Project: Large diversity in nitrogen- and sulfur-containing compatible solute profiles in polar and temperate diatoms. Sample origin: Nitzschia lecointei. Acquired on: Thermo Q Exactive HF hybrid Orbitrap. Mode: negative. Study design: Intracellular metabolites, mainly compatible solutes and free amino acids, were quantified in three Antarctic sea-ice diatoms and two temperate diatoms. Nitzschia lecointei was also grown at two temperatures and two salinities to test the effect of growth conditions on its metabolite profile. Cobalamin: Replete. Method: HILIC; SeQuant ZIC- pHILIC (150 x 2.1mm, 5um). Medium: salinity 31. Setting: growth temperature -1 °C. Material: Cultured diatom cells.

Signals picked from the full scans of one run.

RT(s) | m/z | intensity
925 | 185.083 | 1.5e5
925 | 112.039 | 9.9e4
926 | 60.869 | 5.9e5
926 | 61.115 | 5.7e5
926 | 89.013 | 2.1e5
926 | 96.976 | 1.5e5
927 | 60.978 | 2.1e5
927 | 114.935 | 1.8e5
927 | 148.952 | 1.4e5
928 | 339.904 | 1.4e5
929 | 194.927 | 2.5e5
929 | 61.009 | 1.7e5
929 | 116.933 | 1.2e5
929 | 61.027 | 3.3e5
929 | 227.482 | 2.1e5
929 | 112.998 | 1.2e5
931 | 228.932 | 1.9e5
931 | 237.125 | 1.6e5
932 | 214.079 | 1.5e5
932 | 260.873 | 1.2e5
933 | 188.939 | 1.6e5
935 | 210.012 | 1.8e5
935 | 114.935 | 1.5e5
935 | 127.050 | 1.0e5
936 | 157.051 | 6.5e5
936 | 66.009 | 5.6e5
936 | 108.019 | 4.2e5
936 | 90.009 | 4.0e5
936 | 65.997 | 4.0e5
936 | 116.024 | 2.9e5
936 | 76.987 | 2.1e5
936 | 135.055 | 2.0e5
936 | 110.043 | 1.9e5
936 | 139.050 | 1.7e5
936 | 174.067 | 1.3e5
936 | 191.093 | 1.3e5
936 | 213.087 | 1.1e5
938 | 121.029 | 3.0e5
939 | 60.966 | 2.0e5
940 | 124.051 | 4.0e5
940 | 114.935 | 2.1e5
940 | 190.073 | 1.9e5
941 | 161.083 | 1.2e5
942 | 60.975 | 1.3e5
943 | 117.018 | 1.4e5
945 | 111.019 | 2.3e5
945 | 191.057 | 8.5e4
946 | 61.115 | 6.0e5
947 | 61.027 | 3.0e5
947 | 60.973 | 1.7e5
947 | 115.003 | 9.2e4
948 | 60.957 | 2.7e5
948 | 201.078 | 2.0e5
948 | 119.024 | 1.9e5
948 | 165.078 | 1.2e5
948 | 150.030 | 1.2e5
948 | 339.904 | 1.1e5
948 | 205.073 | 9.6e4
949 | 60.869 | 5.9e5
949 | 171.067 | 5.5e5
949 | 183.067 | 8.5e4
951 | 258.882 | 1.4e5
951 | 89.023 | 1.3e5
951 | 185.083 | 1.2e5
952 | 173.083 | 2.4e5
952 | 216.089 | 2.2e5
952 | 227.479 | 2.2e5
952 | 533.174 | 1.8e5
952 | 123.019 | 1.6e5
952 | 135.055 | 1.1e5
952 | 203.094 | 1.1e5
952 | 243.100 | 1.0e5
953 | 84.008 | 1.8e5
953 | 191.019 | 1.8e5
954 | 61.027 | 3.3e5
954 | 127.050 | 1.2e5
954 | 259.023 | 1.1e5
954 | 117.018 | 1.1e5
954 | 113.023 | 9.3e4
955 | 93.008 | 2.4e5
955 | 228.089 | 1.2e5
956 | 107.036 | 6.1e5
956 | 237.125 | 1.7e5
957 | 134.071 | 1.8e5
957 | 128.034 | 1.6e5
957 | 139.050 | 1.5e5
957 | 110.043 | 1.1e5
958 | 123.901 | 1.4e5
958 | 339.905 | 1.1e5
959 | 61.017 | 3.4e5
959 | 60.967 | 2.0e5
959 | 100.039 | 1.4e5
960 | 80.011 | 1.5e5
960 | 73.028 | 1.5e5
960 | 262.908 | 1.4e5
961 | 146.035 | 1.8e5
961 | 112.039 | 1.2e5
961 | 154.947 | 1.1e5
962 | 115.075 | 1.6e5
962 | 115.039 | 1.4e5
962 | 94.029 | 1.2e5
963 | 143.107 | 1.5e5
963 | 171.012 | 1.2e5
963 | 74.993 | 9.6e4
964 | 112.985 | 1.0e5
966 | 150.030 | 1.7e5
966 | 201.078 | 1.6e5
966 | 87.019 | 1.5e5
966 | 72.008 | 1.5e5
966 | 164.082 | 1.5e5
966 | 96.976 | 1.4e5
966 | 559.922 | 1.4e5
966 | 166.062 | 1.3e5
966 | 112.998 | 1.3e5
966 | 89.023 | 9.7e4
967 | 131.082 | 1.6e5
968 | 88.987 | 8.8e4
969 | 108.056 | 1.6e5
970 | 61.005 | 3.3e5
970 | 173.046 | 1.6e5
970 | 210.078 | 7.9e4
970 | 283.637 | 7.6e4
970 | 61.027 | 3.4e5
970 | 152.046 | 1.5e5
970 | 80.011 | 1.2e5
970 | 105.935 | 1.2e5
971 | 92.049 | 2.1e5
971 | 91.021 | 1.6e5
971 | 101.060 | 1.4e5
971 | 209.030 | 1.1e5
972 | 66.009 | 5.7e5
972 | 116.024 | 2.5e5
972 | 146.072 | 2.2e5
972 | 113.035 | 2.0e5
972 | 200.094 | 1.1e5
974 | 60.957 | 3.7e5
975 | 60.974 | 2.0e5
978 | 148.952 | 9.0e4
979 | 135.944 | 4.9e5
979 | 61.027 | 3.1e5
980 | 187.062 | 2.8e5
980 | 93.008 | 2.4e5
980 | 96.056 | 2.3e5
980 | 110.043 | 1.3e5
982 | 61.004 | 3.3e5
982 | 128.034 | 1.7e5
982 | 74.993 | 1.2e5
983 | 328.879 | 9.6e4
984 | 100.039 | 1.2e5
984 | 115.003 | 9.7e4
985 | 60.869 | 6.1e5
985 | 61.115 | 5.6e5
985 | 69.008 | 1.7e5
987 | 237.125 | 1.2e5
988 | 190.073 | 1.8e5
988 | 146.035 | 1.5e5
989 | 61.009 | 1.3e5
990 | 60.958 | 2.3e5
990 | 61.011 | 1.4e5
991 | 149.008 | 1.5e5
992 | 61.017 | 2.8e5
992 | 110.035 | 2.0e5
992 | 166.957 | 9.8e4
992 | 60.967 | 2.7e5
992 | 123.901 | 1.4e5
993 | 61.115 | 5.0e5
993 | 138.019 | 1.4e5
993 | 117.019 | 1.2e5
993 | 201.078 | 1.0e5
993 | 185.083 | 8.4e4
995 | 60.980 | 2.2e5
996 | 61.027 | 2.9e5
996 | 115.039 | 1.8e5
996 | 80.011 | 1.3e5
997 | 60.869 | 5.0e5
998 | 194.905 | 1.8e5
998 | 73.028 | 1.5e5
998 | 85.028 | 1.2e5
999 | 130.040 | 6.5e5
999 | 157.051 | 6.2e5
999 | 175.062 | 4.7e5
999 | 124.051 | 4.7e5
999 | 202.073 | 3.4e5
999 | 133.040 | 3.1e5
999 | 160.051 | 2.9e5
999 | 173.046 | 2.4e5
999 | 190.073 | 2.4e5
999 | 146.035 | 2.3e5
999 | 216.089 | 1.9e5
999 | 135.055 | 1.9e5
999 | 139.050 | 1.8e5
999 | 89.013 | 1.8e5
999 | 210.078 | 1.7e5
999 | 191.093 | 1.6e5
999 | 225.004 | 1.4e5
999 | 127.050 | 1.2e5
1000 | 134.035 | 6.3e5
1000 | 159.067 | 6.1e5
1000 | 171.067 | 5.3e5
1000 | 66.009 | 5.0e5
